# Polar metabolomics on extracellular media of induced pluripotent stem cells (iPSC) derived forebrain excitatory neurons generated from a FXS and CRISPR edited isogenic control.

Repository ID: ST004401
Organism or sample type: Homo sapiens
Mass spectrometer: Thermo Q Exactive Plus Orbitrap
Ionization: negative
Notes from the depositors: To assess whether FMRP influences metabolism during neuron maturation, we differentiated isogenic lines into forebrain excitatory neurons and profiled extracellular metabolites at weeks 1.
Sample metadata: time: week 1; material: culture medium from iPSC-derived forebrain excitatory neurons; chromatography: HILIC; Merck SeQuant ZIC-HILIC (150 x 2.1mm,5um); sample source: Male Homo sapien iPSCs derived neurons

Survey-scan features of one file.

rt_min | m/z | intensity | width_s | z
8.18 | 228.990 | 7.1e4 | 39 | -
8.18 | 97.028 | 5.7e4 | 33 | -
8.18 | 167.107 | 4.4e4 | 19 | -
8.18 | 401.076 | 4.2e4 | 14 | -
8.18 | 120.995 | 3.5e4 | 23 | -
8.19 | 548.173 | 3.4e4 | 19 | -
8.19 | 367.082 | 3.1e4 | 16 | -
8.21 | 195.050 | 1.6e5 | 30 | -
8.21 | 156.065 | 9.4e4 | 64 | -
8.21 | 286.102 | 6.0e4 | 10 | -
8.21 | 308.118 | 5.0e4 | 10 | 1
8.21 | 220.101 | 4.8e4 | 13 | -
8.21 | 111.008 | 4.7e4 | 23 | -
8.21 | 346.056 | 4.3e4 | 13 | -
8.21 | 112.050 | 4.2e4 | 7 | -
8.21 | 307.084 | 3.2e4 | 22 | -
8.21 | 278.982 | 3.1e4 | 14 | -
8.23 | 239.140 | 1.4e5 | 109 | 1
8.23 | 79.956 | 4.4e4 | 16 | -
8.23 | 366.049 | 3.9e4 | 25 | -
8.23 | 118.004 | 3.9e4 | 9 | -
8.23 | 155.045 | 3.5e4 | 10 | -
8.23 | 227.065 | 3.3e4 | 7 | -
8.23 | 249.047 | 3.2e4 | 9 | -
8.25 | 101.071 | 6.9e4 | 14 | -
8.25 | 135.030 | 6.7e4 | 6 | -
8.25 | 239.064 | 5.2e4 | 9 | -
8.25 | 367.047 | 5.1e4 | 48 | -
8.25 | 344.095 | 4.1e4 | 17 | 1
8.25 | 187.097 | 3.6e4 | 17 | -
8.25 | 152.071 | 3.3e4 | 17 | -
8.25 | 136.039 | 3.3e4 | 22 | -
8.25 | 243.030 | 3.3e4 | 6 | -
8.25 | 358.047 | 2.9e4 | 13 | -
8.28 | 165.018 | 2.2e5 | 19 | -
8.28 | 163.024 | 1.3e5 | 13 | -
8.28 | 99.008 | 8.4e4 | 37 | -
8.28 | 380.089 | 5.2e4 | 10 | -
8.28 | 361.008 | 4.2e4 | 23 | -
8.28 | 329.078 | 4.2e4 | 12 | -
8.28 | 154.122 | 3.6e4 | 16 | -
8.28 | 468.170 | 3.4e4 | 12 | -
8.28 | 381.085 | 1.8e5 | 9 | 1
8.28 | 459.170 | 5.2e4 | 8 | -
8.30 | 103.002 | 2.2e5 | 13 | -
8.30 | 72.992 | 1.7e5 | 16 | -
8.30 | 365.052 | 1.3e5 | 46 | -
8.30 | 292.059 | 1.1e5 | 10 | -
8.30 | 146.058 | 1.0e5 | 14 | -
8.30 | 157.013 | 9.7e4 | 13 | -
8.30 | 84.044 | 6.0e4 | 27 | -
8.30 | 356.051 | 5.5e4 | 14 | -
8.30 | 126.002 | 4.5e4 | 13 | -
8.30 | 278.013 | 3.6e4 | 14 | -
8.31 | 230.039 | 1.7e5 | 13 | -
8.31 | 356.150 | 3.3e4 | 16 | -
8.31 | 490.166 | 3.2e4 | 13 | -
8.33 | 145.067 | 9.4e4 | 7 | -
8.33 | 135.030 | 8.9e4 | 9 | -
8.33 | 335.095 | 8.7e4 | 12 | -
8.33 | 361.087 | 8.3e4 | 9 | 1
8.33 | 154.068 | 7.4e4 | 10 | -
8.33 | 201.019 | 6.4e4 | 16 | -
8.33 | 76.003 | 6.0e4 | 9 | -
8.33 | 301.059 | 5.5e4 | 12 | -
8.33 | 133.013 | 5.5e4 | 10 | -
8.33 | 481.165 | 5.4e4 | 8 | -
8.33 | 370.087 | 4.4e4 | 15 | -
8.33 | 224.068 | 4.0e4 | 17 | -
8.33 | 149.054 | 3.7e4 | 13 | -
8.33 | 115.050 | 3.6e4 | 10 | -
8.33 | 140.034 | 3.2e4 | 7 | -
8.35 | 311.110 | 5.3e4 | 9 | -
8.35 | 319.027 | 4.3e4 | 12 | -
8.35 | 168.077 | 4.0e4 | 30 | -
8.37 | 299.098 | 1.6e5 | 13 | -
8.37 | 145.068 | 7.0e4 | 7 | -
8.37 | 163.039 | 4.3e4 | 94 | -
8.37 | 190.062 | 3.2e4 | 27 | -
8.38 | 434.140 | 5.9e4 | 11 | -
8.40 | 117.020 | 9.8e4 | 16 | -
8.40 | 94.003 | 8.6e4 | 19 | -
8.40 | 222.098 | 8.4e4 | 14 | -
8.40 | 104.024 | 7.3e4 | 6 | -
8.40 | 207.036 | 5.8e4 | 20 | -
8.40 | 170.046 | 5.5e4 | 6 | -
8.40 | 185.046 | 5.1e4 | 16 | -
8.40 | 79.029 | 5.1e4 | 19 | -
8.40 | 132.049 | 4.5e4 | 16 | -
8.40 | 176.082 | 4.3e4 | 22 | -
8.40 | 123.030 | 4.1e4 | 6 | -
8.40 | 140.045 | 4.0e4 | 25 | -
8.40 | 172.051 | 3.9e4 | 19 | -
8.40 | 141.066 | 3.8e4 | 12 | -
8.40 | 172.070 | 3.7e4 | 12 | -
8.40 | 115.014 | 3.1e4 | 7 | -
8.40 | 147.055 | 3.1e4 | 20 | -
8.42 | 113.034 | 2.3e5 | 19 | -
8.42 | 529.159 | 4.7e4 | 14 | 1
8.42 | 212.057 | 3.9e4 | 33 | -
8.42 | 149.035 | 3.1e4 | 6 | -
8.43 | 466.124 | 1.2e5 | 12 | 1
8.45 | 114.018 | 1.3e5 | 26 | -
8.45 | 535.152 | 7.8e4 | 10 | 1
8.45 | 608.206 | 7.2e4 | 9 | 1
8.45 | 229.988 | 6.4e4 | 72 | -
8.45 | 443.140 | 3.5e4 | 14 | 1
8.45 | 288.070 | 3.1e4 | 14 | -
8.47 | 308.098 | 1.2e5 | 15 | 1
8.47 | 293.099 | 5.0e4 | 9 | -
8.47 | 126.019 | 3.6e4 | 19 | -
8.47 | 165.074 | 3.3e4 | 9 | -
8.47 | 377.086 | 1.5e5 | 15 | -
8.49 | 74.992 | 1.0e5 | 32 | -
8.49 | 135.030 | 6.4e4 | 6 | -
8.49 | 153.028 | 5.4e4 | 27 | -
8.49 | 216.023 | 3.5e4 | 12 | -
8.50 | 363.091 | 7.7e4 | 13 | 1
8.52 | 460.168 | 7.2e4 | 12 | 1
8.52 | 379.083 | 5.6e4 | 11 | -
8.52 | 156.942 | 3.8e4 | 12 | -
8.52 | 143.035 | 3.5e4 | 10 | -
8.52 | 217.072 | 3.4e4 | 16 | -
8.52 | 227.992 | 1.7e5 | 80 | -
8.54 | 212.067 | 5.6e4 | 25 | -
8.54 | 211.097 | 4.3e4 | 64 | -
8.54 | 102.018 | 3.6e4 | 60 | -
8.54 | 239.068 | 3.5e4 | 4 | -
8.57 | 154.067 | 4.9e4 | 7 | -
8.57 | 295.102 | 4.2e4 | 16 | 1
8.57 | 167.107 | 3.0e4 | 20 | -
8.59 | 135.030 | 4.7e4 | 10 | -
8.59 | 162.959 | 4.3e4 | 16 | -
8.59 | 90.932 | 3.5e4 | 23 | -
8.59 | 182.056 | 2.9e4 | 16 | -
8.60 | 265.084 | 3.2e4 | 16 | -
8.62 | 117.055 | 3.4e4 | 12 | -
8.64 | 144.066 | 9.3e4 | 101 | -
8.64 | 258.071 | 6.6e4 | 11 | -
8.64 | 262.985 | 6.1e4 | 20 | -
8.64 | 94.037 | 3.8e4 | 20 | -
8.64 | 165.074 | 3.7e4 | 83 | -
8.64 | 158.126 | 3.4e4 | 17 | -
8.66 | 284.099 | 9.0e4 | 16 | 1
8.66 | 272.087 | 7.1e4 | 19 | -
8.66 | 104.030 | 6.4e4 | 9 | -
8.66 | 148.062 | 4.0e4 | 9 | -
8.66 | 115.029 | 3.1e4 | 10 | -
8.66 | 143.035 | 3.0e4 | 7 | -
8.66 | 218.104 | 3.0e4 | 9 | -
8.69 | 104.037 | 6.9e4 | 10 | -
8.69 | 118.004 | 3.6e4 | 19 | -
8.69 | 141.066 | 2.9e4 | 10 | -
8.71 | 278.001 | 1.7e5 | 17 | -
8.71 | 154.055 | 7.7e4 | 14 | -
8.71 | 269.007 | 6.0e4 | 16 | -
8.71 | 105.031 | 4.3e4 | 13 | -
8.71 | 374.049 | 4.3e4 | 11 | -
8.71 | 137.046 | 3.4e4 | 9 | -
8.71 | 200.173 | 3.1e4 | 16 | -
8.71 | 180.033 | 3.0e4 | 7 | -
8.71 | 90.026 | 3.0e4 | 13 | -
8.74 | 72.008 | 2.3e5 | 17 | -
8.74 | 108.041 | 1.2e5 | 13 | -
8.74 | 253.042 | 1.1e5 | 13 | -
8.74 | 315.025 | 8.4e4 | 17 | -
8.74 | 303.069 | 5.0e4 | 17 | -
8.74 | 315.123 | 4.0e4 | 14 | -
8.74 | 358.072 | 3.9e4 | 12 | -
8.74 | 358.085 | 4.3e4 | 9 | 1
8.76 | 217.063 | 1.0e5 | 10 | -
8.76 | 144.014 | 8.6e4 | 14 | -
8.76 | 245.075 | 7.9e4 | 26 | -
8.76 | 154.067 | 7.5e4 | 13 | -
8.76 | 106.068 | 6.5e4 | 12 | -
8.76 | 235.067 | 4.0e4 | 13 | -
8.76 | 218.068 | 3.6e4 | 20 | -
8.76 | 126.019 | 3.5e4 | 14 | -
8.76 | 77.027 | 3.4e4 | 10 | -
8.76 | 247.025 | 7.9e4 | 13 | -
8.78 | 275.024 | 5.1e4 | 10 | -
8.78 | 77.968 | 4.9e4 | 183 | -
8.78 | 336.090 | 4.4e4 | 12 | -
8.78 | 104.038 | 4.1e4 | 12 | -
8.78 | 139.006 | 3.4e4 | 36 | -
8.81 | 239.040 | 2.6e5 | 29 | -
8.81 | 144.027 | 1.6e5 | 17 | -
8.81 | 159.992 | 8.1e4 | 22 | -
8.81 | 146.965 | 6.9e4 | 32 | -
8.81 | 253.029 | 6.5e4 | 16 | -
8.81 | 317.020 | 3.9e4 | 17 | -
8.81 | 293.022 | 3.1e4 | 18 | -
8.81 | 233.064 | 3.0e4 | 13 | -
8.83 | 356.099 | 1.0e5 | 11 | -
8.86 | 144.014 | 1.0e5 | 10 | -
8.86 | 166.009 | 4.4e4 | 19 | -
8.86 | 231.981 | 3.6e4 | 22 | -
8.86 | 115.050 | 3.1e4 | 26 | -
8.88 | 90.970 | 2.7e5 | 61 | -
8.88 | 111.019 | 2.5e5 | 20 | -
